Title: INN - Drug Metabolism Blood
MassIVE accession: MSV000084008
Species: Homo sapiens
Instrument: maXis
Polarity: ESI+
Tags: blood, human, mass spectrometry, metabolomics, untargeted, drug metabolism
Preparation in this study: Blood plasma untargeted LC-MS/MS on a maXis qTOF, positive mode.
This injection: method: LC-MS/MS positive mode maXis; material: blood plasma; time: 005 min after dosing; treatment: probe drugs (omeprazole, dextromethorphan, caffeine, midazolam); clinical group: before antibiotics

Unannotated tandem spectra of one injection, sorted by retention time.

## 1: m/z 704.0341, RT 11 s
288.982=5
410.809=9
426.033=8
528.789=5
566.741=6
605.097=8
643.953=10
644.014=100
645.026=17
646.030=6

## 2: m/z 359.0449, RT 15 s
132.006=3
199.990=8
204.028=9
255.033=8
269.050=21
271.067=3
287.060=4
301.040=13
315.053=6
359.046=100

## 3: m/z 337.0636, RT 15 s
132.004=4
146.021=2
178.009=2
203.080=5
204.028=12
233.054=5
247.069=3
277.039=2
279.060=8
337.064=100

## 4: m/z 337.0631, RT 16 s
138.051=3
146.019=3
175.048=3
178.012=3
203.079=4
204.027=12
233.054=3
261.048=2
279.060=12
337.065=100

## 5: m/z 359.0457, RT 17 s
146.016=3
199.992=11
204.025=6
226.010=3
269.050=12
270.049=4
287.063=3
301.036=6
315.055=5
359.046=100

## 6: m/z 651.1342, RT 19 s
199.989=3
269.051=7
315.082=100
316.086=11
337.062=8
359.044=69
360.049=8
651.133=23

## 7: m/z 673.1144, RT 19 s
293.104=12
315.080=100
316.081=25
331.062=18
337.062=95
338.062=11
359.045=10
377.026=9
381.028=58
673.114=81

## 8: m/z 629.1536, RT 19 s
293.100=3
315.081=10
337.064=100
338.066=14
629.155=7

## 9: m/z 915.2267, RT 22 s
287.055=6
293.100=5
331.051=100
332.053=12
333.055=10
337.061=10
349.059=7
623.137=95
624.138=25
629.156=9

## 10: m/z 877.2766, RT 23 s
160.061=11
293.100=100
294.103=11

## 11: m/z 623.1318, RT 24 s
225.056=6
287.055=22
305.067=6
331.047=100
332.057=11
349.055=10
393.971=7
477.990=8
540.006=11
623.138=49

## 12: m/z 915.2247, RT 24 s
287.062=5
293.102=5
331.049=79
332.061=7
337.066=14
349.058=4
623.135=100
624.142=23
625.140=9
629.155=7

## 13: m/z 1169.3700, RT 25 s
293.100=100
294.102=12
295.102=4
585.187=12
586.189=5

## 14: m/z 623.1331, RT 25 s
287.055=20
305.067=9
331.047=100
331.956=9
332.047=21
349.057=12
477.990=9
540.006=24
558.017=11
623.138=48

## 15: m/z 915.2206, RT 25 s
225.056=3
287.059=7
315.082=5
331.048=62
332.053=9
337.064=12
349.060=3
623.136=100
624.141=15
625.138=4

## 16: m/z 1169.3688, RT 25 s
293.100=100
294.102=12
585.188=14
877.281=4

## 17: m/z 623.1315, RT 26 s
243.069=9
287.057=17
305.065=9
331.048=100
332.047=8
349.062=12
477.986=9
540.006=23
558.019=10
623.137=59

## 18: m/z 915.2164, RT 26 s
269.048=6
287.057=17
293.099=8
315.078=6
331.049=96
332.054=9
337.062=14
349.053=4
623.135=100
624.138=24

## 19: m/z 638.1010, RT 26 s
132.066=8
160.060=35
242.012=7
247.097=15
293.063=9
293.100=100
294.103=26
315.081=8
317.193=8
347.021=8

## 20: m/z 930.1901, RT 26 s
293.099=100
294.104=11
315.081=18
316.075=6
348.077=5
636.093=7
638.091=16
639.114=8
645.118=5
673.153=4

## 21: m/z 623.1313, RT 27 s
225.059=6
287.059=20
305.064=9
331.049=100
332.053=11
349.056=19
477.995=9
540.008=25
558.021=10
623.137=53

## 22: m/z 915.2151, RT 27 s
269.047=5
287.058=9
293.097=7
331.049=61
332.054=8
337.061=10
349.055=10
623.136=100
624.133=18
625.137=6

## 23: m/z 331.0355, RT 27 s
195.047=12
199.080=16
207.047=22
225.054=39
243.065=34
251.037=26
269.044=21
287.059=100
288.057=15
305.081=16

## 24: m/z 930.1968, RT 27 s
132.066=6
160.059=5
161.066=7
293.098=100
294.100=16
315.085=13
353.032=7
638.103=17
667.092=4

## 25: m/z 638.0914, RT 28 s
132.066=9
133.069=8
160.061=23
224.087=6
248.978=6
293.037=6
293.103=100
294.108=15
295.069=4
346.011=6

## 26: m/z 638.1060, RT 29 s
134.051=6
153.994=3
160.061=23
293.100=100
294.106=27
315.083=5
347.016=4
349.024=17
351.018=4

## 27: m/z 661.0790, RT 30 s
286.138=10
299.022=11
315.082=100
316.086=16
325.024=10
369.000=18
370.003=11
528.030=12
622.026=21
661.083=34

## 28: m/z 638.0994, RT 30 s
160.063=14
292.998=7
293.100=100
294.103=14
296.085=6
315.086=11

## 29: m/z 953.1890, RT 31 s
293.101=43
315.085=92
316.085=9
623.139=9
629.099=10
647.077=12
661.078=100
662.092=39
663.096=20
667.099=19

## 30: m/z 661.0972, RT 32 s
315.083=100
316.083=13
317.039=4
371.002=5
426.055=5
440.046=5
509.835=5
541.089=5
604.068=5
622.036=7
